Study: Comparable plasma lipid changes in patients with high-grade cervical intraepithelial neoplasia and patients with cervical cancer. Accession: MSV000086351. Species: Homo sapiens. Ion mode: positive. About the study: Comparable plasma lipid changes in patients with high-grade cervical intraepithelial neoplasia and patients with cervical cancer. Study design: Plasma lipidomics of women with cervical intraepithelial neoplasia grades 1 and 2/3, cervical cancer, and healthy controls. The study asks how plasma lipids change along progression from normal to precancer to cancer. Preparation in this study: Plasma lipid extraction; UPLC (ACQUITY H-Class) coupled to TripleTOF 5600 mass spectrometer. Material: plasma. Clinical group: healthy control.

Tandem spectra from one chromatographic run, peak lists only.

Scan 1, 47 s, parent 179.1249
M/Z: 58.0676,59.0710,119.0509,120.0504,120.9764,120.9810,121.0619,134.9037,151.0638,179.1265
norm. int.: 7.5,7.5,7.5,7.5,7.5,23.3,7.5,7.5,7.5,100.0

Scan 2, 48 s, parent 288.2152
M/Z: 85.0294,229.1391,271.2346,271.2509,271.2579,271.2625,271.2672,288.2136
norm. int.: 10.8,7.0,7.0,17.8,21.3,24.8,28.7,100.0

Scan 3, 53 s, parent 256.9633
M/Z: 98.9771,173.1246,196.9144,197.0869,201.1640,256.9616,256.9661
norm. int.: 10.9,10.9,10.9,10.9,10.9,100.0,83.2

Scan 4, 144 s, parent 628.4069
M/Z: 543.3351,568.5857,570.3389,570.3457,570.3524,570.3625,570.3828,628.4061,628.4132
norm. int.: 7.8,8.2,32.0,68.4,60.5,100.0,23.8,43.8,48.0

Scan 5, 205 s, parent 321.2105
M/Z: 59.0653,99.0470,216.9229,218.8269,220.1100,234.9108,236.2119,321.2107
norm. int.: 5.4,5.4,5.4,5.4,5.4,5.4,5.4,100.0

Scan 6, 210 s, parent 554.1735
M/Z: 223.0571,297.0793,355.0723,371.0901,371.0955,371.1010,371.1091,537.1365,537.1725,554.1660,554.1760
norm. int.: 8.9,8.9,22.7,72.5,49.8,100.0,54.7,18.2,18.2,54.7,59.1

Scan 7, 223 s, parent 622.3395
M/Z: 177.1067,524.3569,524.3796,622.3441
norm. int.: 4.4,8.9,13.8,100.0

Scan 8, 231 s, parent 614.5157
M/Z: 281.2429,317.2556,317.2656,317.2807,597.4951,597.5157,614.5167,614.5236
norm. int.: 35.0,35.0,100.0,47.1,47.1,35.0,71.2,64.4

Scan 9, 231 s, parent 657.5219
M/Z: 268.1420,596.4870,604.4466,605.8508,613.7953,657.5186,657.5259
norm. int.: 7.0,7.0,7.0,7.0,7.0,57.3,100.0

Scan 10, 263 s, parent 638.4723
M/Z: 59.0598,629.9444,638.4732
norm. int.: 3.4,6.8,100.0

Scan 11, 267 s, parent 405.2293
M/Z: 59.0610,323.2220,364.2435,364.2489,364.2597,405.2282
norm. int.: 5.7,47.1,17.8,23.6,17.8,100.0

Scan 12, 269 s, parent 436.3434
M/Z: 149.0212,167.0455,261.1429,279.1635,391.2717,391.2773,391.2828,391.2912,419.3684,436.3415,436.3474
norm. int.: 13.1,8.4,8.4,8.4,8.4,34.6,60.4,17.3,17.3,100.0,73.8

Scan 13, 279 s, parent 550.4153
M/Z: 541.8920,541.9216,550.4076,550.4142
norm. int.: 8.5,13.1,100.0,65.2

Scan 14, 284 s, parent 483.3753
M/Z: 59.0632,133.0847,340.2069,466.3479,474.8471,474.8563,474.8655,475.3583,483.3702,483.3764
norm. int.: 10.9,10.9,10.9,10.9,27.7,60.9,66.8,16.8,66.8,100.0

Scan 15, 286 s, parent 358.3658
M/Z: 60.0654,74.1017,257.1561,262.9776,341.0836,341.0889,341.0941,358.3679
norm. int.: 7.5,7.5,7.5,7.5,45.9,38.3,53.4,100.0

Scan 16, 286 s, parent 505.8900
M/Z: 88.1095,488.8693,497.3624,497.3813,497.8919,505.8874,505.8937
norm. int.: 4.8,9.7,15.0,44.4,10.1,64.3,100.0

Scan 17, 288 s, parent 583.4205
M/Z: 59.0633,59.0676,413.9044,471.3298,495.8989,501.1293,519.8867,521.7989,521.9538,525.1641,534.6481,538.9068,539.1233,539.2513,583.4197,583.4265
norm. int.: 5.7,5.7,5.7,5.7,5.7,5.7,5.7,5.7,5.7,5.7,5.7,5.7,5.7,5.7,100.0,100.0

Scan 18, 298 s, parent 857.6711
M/Z: 343.1242,795.9293,795.9731,796.1047,796.5074,798.1750,798.8738,857.6707,857.6831
norm. int.: 4.2,4.2,4.2,4.2,4.2,4.2,4.2,100.0,60.6

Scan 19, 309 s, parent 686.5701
M/Z: 59.0588,279.1634,326.9896,391.2854,686.5646,686.5795
norm. int.: 5.4,10.9,10.9,10.9,100.0,60.9

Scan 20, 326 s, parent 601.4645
M/Z: 60.0663,145.0991,601.4609,601.4678
norm. int.: 5.3,5.3,100.0,99.5

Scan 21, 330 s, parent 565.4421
M/Z: 104.1076,458.8030,460.9512,461.8769,471.1232,565.4376,565.4443
norm. int.: 4.9,4.9,4.9,4.9,4.9,100.0,75.1

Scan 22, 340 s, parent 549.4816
M/Z: 540.8980,549.4753,549.4819
norm. int.: 38.3,100.0,69.2

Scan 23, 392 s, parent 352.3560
M/Z: 74.0957,226.9077,352.3591
norm. int.: 16.0,5.2,100.0

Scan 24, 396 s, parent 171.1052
M/Z: 58.0676,65.0520,89.0658,89.0698,89.0738,92.0492,93.0605,111.0875,171.1078
norm. int.: 19.6,19.6,19.6,39.2,80.4,19.6,19.6,39.2,100.0

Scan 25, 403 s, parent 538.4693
M/Z: 88.1120,281.0504,283.0626,417.0221,505.1019,521.1456,538.4658,538.4756
norm. int.: 8.9,17.9,17.9,17.9,27.7,17.9,100.0,73.2

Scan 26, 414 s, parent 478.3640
M/Z: 88.1083,88.1123,297.2182,371.0983,478.3644,478.3706
norm. int.: 15.2,100.0,15.2,9.8,25.5,45.6

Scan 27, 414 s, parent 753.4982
M/Z: 184.0269,184.0710,605.8021,611.1274,751.1651,753.4904,753.5020
norm. int.: 3.5,7.1,3.5,3.5,7.1,33.3,100.0

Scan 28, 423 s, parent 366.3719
M/Z: 88.1093,88.1120,88.1160,88.1186,220.9787,279.0832,349.2043,349.3363,366.3714,366.3768
norm. int.: 90.0,90.0,100.0,60.3,5.3,14.8,9.6,9.6,19.6,29.2

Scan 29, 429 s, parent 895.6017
M/Z: 178.1256,686.7886,791.7552,791.8387,802.6098,807.2316,833.6821,833.9433,834.1473,834.4452,892.8245,895.5919,895.6003,895.6088
norm. int.: 4.8,4.8,4.8,4.8,4.8,4.8,4.8,4.8,4.8,4.8,9.6,74.5,86.1,100.0

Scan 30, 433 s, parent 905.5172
M/Z: 623.4948,905.5048,905.5176,905.5261
norm. int.: 12.9,94.2,99.4,100.0

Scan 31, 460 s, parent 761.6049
M/Z: 702.5752,703.5417,703.5605,703.5755,703.5830,703.5942,761.6077,761.6155
norm. int.: 19.9,45.1,100.0,39.8,34.5,19.9,39.8,24.8

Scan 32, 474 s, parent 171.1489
M/Z: 55.0626,58.0728,72.0496,89.0696,171.1481
norm. int.: 3.5,3.5,6.9,6.9,100.0

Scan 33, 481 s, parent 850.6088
M/Z: 792.5175,792.5294,792.5413,792.5573,792.5811,792.6050,833.5870,850.5979,850.6103,850.6185
norm. int.: 15.9,43.9,41.2,51.2,28.7,15.6,12.5,95.4,100.0,61.0

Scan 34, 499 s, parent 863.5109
M/Z: 783.5579,783.5698,783.5817,783.5895,863.4992,863.5117
norm. int.: 31.4,34.5,31.4,21.9,48.6,100.0

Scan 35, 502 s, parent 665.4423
M/Z: 59.0600,59.0698,577.8057,665.4411,665.4520
norm. int.: 3.7,7.4,3.7,100.0,72.9

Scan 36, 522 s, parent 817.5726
M/Z: 806.5404,806.5524,806.5645,806.5725,806.5885,806.5966,817.5844
norm. int.: 56.7,100.0,76.5,76.5,42.4,32.7,42.4

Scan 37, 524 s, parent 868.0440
M/Z: 809.5530,809.5691,809.5812,809.5892,809.5972,810.5704,868.0311,868.0394,868.0519
norm. int.: 100.0,72.8,59.7,22.8,27.6,31.2,58.3,36.0,36.0

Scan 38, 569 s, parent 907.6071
M/Z: 630.5308,630.5450,630.5556,630.5734,890.5573,890.5742,890.5826,890.5953,907.5963,907.6133
norm. int.: 53.1,100.0,70.7,29.3,52.0,55.0,49.4,40.2,92.2,65.1

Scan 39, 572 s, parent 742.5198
M/Z: 600.5172,601.4974,601.5147,601.5286,740.1997,742.5233
norm. int.: 6.9,10.7,28.4,17.6,6.9,100.0

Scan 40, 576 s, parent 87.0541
M/Z: 59.0494,59.0559,69.0712,70.0398,87.0533,87.0573
norm. int.: 7.0,7.0,3.5,3.5,51.8,100.0

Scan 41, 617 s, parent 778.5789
M/Z: 116.1385,720.5704,778.5757,778.5875
norm. int.: 20.1,13.0,100.0,66.9

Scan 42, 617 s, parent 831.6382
M/Z: 742.5703,773.5612,773.5770,773.5848,773.5927,773.6044,773.6162,831.6355,831.6437
norm. int.: 7.4,27.3,100.0,60.7,50.3,32.9,19.9,66.7,72.2

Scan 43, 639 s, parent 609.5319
M/Z: 312.2579,337.2697,338.2798,355.0623,574.4686,574.4753,574.4888,574.5024,592.4846,609.5328,609.5398
norm. int.: 9.8,9.8,15.2,9.8,15.2,29.9,40.2,29.9,15.2,100.0,54.9

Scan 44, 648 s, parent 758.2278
M/Z: 184.0751,700.5042,734.5601,754.5803,756.5610,758.2213
norm. int.: 67.2,32.8,50.8,32.8,50.8,100.0

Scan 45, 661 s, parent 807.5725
M/Z: 782.5504,782.5583,782.5662,782.5781,782.5859,807.5645,807.5765
norm. int.: 26.1,19.4,22.6,42.4,16.2,50.0,100.0

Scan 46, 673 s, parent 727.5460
M/Z: 59.0603,105.1080,338.2612,355.0565,364.2874,365.2643,365.2885,391.2669,460.2605,461.2917,486.2957,487.3119,585.5197,586.4979,671.5885,697.4487,705.7418,727.5425,727.5502
norm. int.: 6.1,6.1,6.1,6.1,6.1,6.1,6.1,6.1,6.1,6.1,6.1,6.1,6.1,6.1,6.1,6.1,6.1,62.4,100.0

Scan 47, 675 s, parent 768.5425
M/Z: 104.1125,627.5278,627.5385,627.5597,766.1689,768.5368,768.5525
norm. int.: 5.7,23.4,17.7,11.4,12.0,100.0,70.8

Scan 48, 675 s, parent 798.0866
M/Z: 786.6006,787.5757,787.5916,787.5995,787.6115,798.0784,798.0864,798.0984
norm. int.: 62.2,47.7,43.0,38.3,28.5,76.2,100.0,47.7

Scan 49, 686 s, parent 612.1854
M/Z: 132.1384,612.1769,612.1873,612.1943
norm. int.: 4.9,100.0,54.9,45.1

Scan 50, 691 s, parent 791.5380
M/Z: 125.0035,769.5462,791.5363
norm. int.: 6.1,6.1,100.0

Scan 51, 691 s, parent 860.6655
M/Z: 787.5703,787.5901,860.6624,860.6707
norm. int.: 15.7,25.8,100.0,72.7

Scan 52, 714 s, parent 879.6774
M/Z: 821.6108,821.6230,821.6392,821.6554,879.6644,879.6728,879.6812
norm. int.: 51.4,39.4,43.2,31.7,100.0,88.4,76.9

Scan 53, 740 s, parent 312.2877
M/Z: 163.1480,185.1497,245.2215,263.2273,263.2342,270.1840,277.1608,277.1773,279.2252,280.2342,294.1833,295.2238,295.2578,295.2627,312.2896
norm. int.: 6.2,6.2,6.2,6.2,9.7,6.2,3.1,3.1,3.1,6.2,3.1,3.1,9.7,12.8,100.0

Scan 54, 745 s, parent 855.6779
M/Z: 792.5130,796.6550,797.5924,797.6044,797.6164,797.6243,797.6443,797.6523,855.6775,855.6858
norm. int.: 9.2,9.7,33.2,100.0,72.4,71.9,52.1,28.6,81.5,62.2

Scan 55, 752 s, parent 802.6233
M/Z: 184.0711,744.5853,749.8881,752.8470,758.8990,771.7429,772.2571,780.6745,802.6259
norm. int.: 6.4,6.4,6.4,6.4,6.4,6.4,6.4,6.4,100.0

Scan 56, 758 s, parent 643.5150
M/Z: 390.2446,412.0550,475.9140,495.8136,538.9917,539.8613,555.3343,561.3872,583.8698,584.2283,585.3626,585.4960,599.9117,608.4306,621.5171,622.2570,629.9570,638.6251,643.5118,643.5225
norm. int.: 5.4,5.4,5.4,5.4,5.4,5.4,5.4,5.4,5.4,5.4,5.4,5.4,5.4,5.4,5.4,5.4,5.4,5.4,100.0,66.8

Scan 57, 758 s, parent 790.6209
M/Z: 184.0710,790.6145
norm. int.: 12.4,100.0

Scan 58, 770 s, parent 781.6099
M/Z: 132.0324,640.5908,699.7646,719.5660,720.2938,722.4341,722.5632,729.2859,729.9004,750.6896,750.8173,781.6028,781.6107
norm. int.: 4.2,4.2,4.2,4.2,4.2,4.2,4.2,4.2,4.2,4.2,4.2,43.5,100.0

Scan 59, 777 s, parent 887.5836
M/Z: 605.2417,818.6348,827.4225,829.6390,829.7000,887.5875,887.5959
norm. int.: 5.4,5.4,5.4,5.4,5.4,100.0,77.4

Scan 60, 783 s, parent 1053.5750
M/Z: 1053.5309,1053.5447,1053.5538,1053.5676,1053.5768,1053.5906,1053.5997,1053.6089,1053.6227,1053.6410,1053.7327,1053.7556,1053.7694,1053.7786,1053.7877,1053.7969,1053.8153,1053.8336
norm. int.: 34.2,65.9,53.7,48.8,39.0,43.9,39.0,39.0,29.3,34.2,65.9,90.2,100.0,95.1,80.5,61.0,43.9,29.3
